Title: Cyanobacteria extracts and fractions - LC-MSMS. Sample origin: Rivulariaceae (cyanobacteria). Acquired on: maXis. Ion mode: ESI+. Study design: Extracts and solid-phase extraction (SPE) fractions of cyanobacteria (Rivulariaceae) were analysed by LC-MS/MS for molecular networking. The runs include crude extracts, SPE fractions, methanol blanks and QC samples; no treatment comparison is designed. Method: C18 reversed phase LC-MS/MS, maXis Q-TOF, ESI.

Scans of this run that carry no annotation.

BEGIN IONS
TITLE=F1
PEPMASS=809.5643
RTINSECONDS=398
313.2645 1
357.2286 1
402.2962 1
806.5995 1
807.5560 1
807.6144 1
809.5641 100
END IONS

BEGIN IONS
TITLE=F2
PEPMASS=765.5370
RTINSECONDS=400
138.0274 1
187.0353 1
349.2032 1
394.2801 1
675.4453 1
676.4512 1
708.4824 1
762.4630 1
762.5195 1
763.4629 1
763.5109 1
763.5825 1
765.5375 100
END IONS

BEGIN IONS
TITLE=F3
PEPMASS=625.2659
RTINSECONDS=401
89.0261 4
133.0589 6
177.0908 3
331.9436 2
343.1864 1
351.9496 1
393.9633 3
413.9693 2
415.9647 1
455.9833 2
475.2404 2
475.9886 3
477.9856 5
521.2538 1
535.2275 1
538.2554 4
539.2612 2
540.0039 12
541.0073 2
558.0157 4
565.2440 3
566.2488 2
581.3124 1
611.4732 1
622.0294 100
622.3939 3
623.0325 27
623.3989 1
625.2662 6
END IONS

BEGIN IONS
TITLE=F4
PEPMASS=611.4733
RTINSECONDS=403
85.0691 7
89.0265 56
93.0365 7
99.0841 6
113.1040 7
119.0566 7
127.1187 9
133.0585 64
134.0605 12
149.0719 7
177.0899 36
197.2084 7
209.1156 6
221.1165 7
303.1861 6
305.2352 8
355.0580 8
356.0622 7
371.2197 9
527.3316 6
529.3467 100
530.3539 39
535.2319 13
545.4030 13
549.2380 15
550.2531 12
551.2451 6
567.4439 10
568.4465 6
577.2437 9
591.2584 6
591.4719 7
608.3972 24
609.2709 74
609.4092 8
609.4882 11
END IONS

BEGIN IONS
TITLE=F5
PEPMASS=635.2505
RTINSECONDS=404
503.2421 2
516.2125 5
517.2175 3
518.2272 3
519.2316 1
543.2020 2
544.2087 33
545.2108 13
546.2237 20
547.2261 6
548.2047 15
549.2060 6
550.2173 9
551.2231 3
557.2175 3
558.2220 1
559.2280 2
575.2275 7
576.2331 3
577.2413 5
578.2492 2
603.2238 1
605.2388 1
632.4233 1
633.4555 100
635.2509 58
END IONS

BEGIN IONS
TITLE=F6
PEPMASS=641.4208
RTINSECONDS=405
109.0708 100
119.0563 24
121.0725 14
133.0733 15
135.0532 22
137.0690 10
143.0593 14
145.0756 19
147.0553 30
149.0710 40
157.0766 24
159.0562 20
161.0725 13
169.0784 14
171.0929 14
173.0733 12
173.1102 31
179.0850 10
183.0953 11
195.0969 13
197.1120 15
199.1274 31
207.0970 12
209.1124 15
215.1236 19
221.1160 14
225.1098 14
235.1317 12
249.1483 11
251.1644 12
263.1649 15
275.1601 10
277.1808 11
355.2329 11
411.2620 12
638.2708 11
END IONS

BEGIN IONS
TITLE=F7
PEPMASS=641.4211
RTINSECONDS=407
105.0397 20
109.0703 78
131.0575 23
135.0523 30
143.0585 24
145.0734 17
147.0542 28
149.0710 32
157.0757 18
159.0585 21
169.0792 20
173.0705 22
173.1081 27
185.1109 16
197.1128 24
199.0915 17
199.1293 17
215.1269 31
221.1131 23
225.1079 17
237.1437 17
251.1645 21
547.2328 20
548.2266 18
561.2402 24
563.3705 45
564.2261 36
564.3730 17
567.2183 32
610.2741 23
638.2695 100
638.4277 43
639.2708 50
639.3295 23
639.3987 46
641.4283 27
END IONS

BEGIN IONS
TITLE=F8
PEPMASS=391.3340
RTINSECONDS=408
69.0303 9
85.0668 10
89.0266 100
90.0302 10
91.0207 11
95.0533 9
99.0834 8
105.0385 8
107.0536 7
109.0710 8
133.0593 48
136.0914 7
145.0761 7
147.0951 7
148.9981 25
149.0198 16
151.0721 8
157.0766 7
159.0912 11
165.0325 7
177.0684 11
177.1437 7
183.0938 10
190.9761 8
195.1025 25
207.0060 7
207.0770 8
223.0470 29
224.0455 10
225.0283 40
226.0261 13
227.0012 12
299.0403 8
301.0543 9
389.2622 8
391.3310 7
END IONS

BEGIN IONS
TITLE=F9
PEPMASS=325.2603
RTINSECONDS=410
68.9608 2
72.0455 3
81.0348 4
85.9872 2
91.0194 2
93.0384 2
95.0543 8
97.0317 2
105.0386 3
107.0551 4
109.0343 2
109.0702 3
121.0714 2
123.0895 2
131.0578 4
133.0698 3
135.0903 2
136.0958 2
137.0694 2
142.0602 83
143.0627 8
145.0768 2
149.0229 2
153.0707 4
163.1249 2
167.0805 2
195.0942 2
222.0970 2
249.0876 6
250.0915 2
251.1841 6
252.1914 2
281.0136 4
290.0148 2
318.0241 2
325.2613 100
END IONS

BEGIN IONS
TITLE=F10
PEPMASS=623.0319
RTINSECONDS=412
289.9295 4
290.9146 5
331.9431 7
351.9494 8
353.9464 4
393.9632 17
413.9700 11
415.9662 12
455.9820 15
457.9823 5
475.9880 17
477.9845 34
540.0031 81
541.0062 12
558.0151 28
623.0322 100
END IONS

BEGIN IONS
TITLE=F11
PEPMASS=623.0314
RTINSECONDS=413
269.9223 4
274.9196 4
287.9361 4
289.9307 7
290.9151 4
291.9241 4
329.9485 5
331.9431 10
351.9512 7
353.9463 5
393.9627 21
413.9707 14
415.9658 14
455.9822 22
457.9759 6
475.9890 22
477.9846 34
540.0045 90
541.0056 10
558.0153 32
559.0224 4
623.0309 100
END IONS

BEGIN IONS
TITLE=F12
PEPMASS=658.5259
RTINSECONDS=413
109.0706 3
119.0552 1
121.0743 1
133.0731 1
144.0744 1
145.0772 1
149.0711 1
155.0824 1
157.0775 1
159.0593 1
159.0952 1
173.1109 1
183.0961 1
187.0876 1
195.0960 1
197.1124 1
209.1114 1
211.1288 1
213.1087 1
236.1320 1
237.1474 1
263.1633 1
336.0094 1
338.0206 1
383.2617 1
402.2794 2
420.2952 3
456.3564 1
474.3760 5
475.3792 1
576.3866 2
655.4523 1
656.0786 2
656.4166 3
656.7506 2
658.5265 100
END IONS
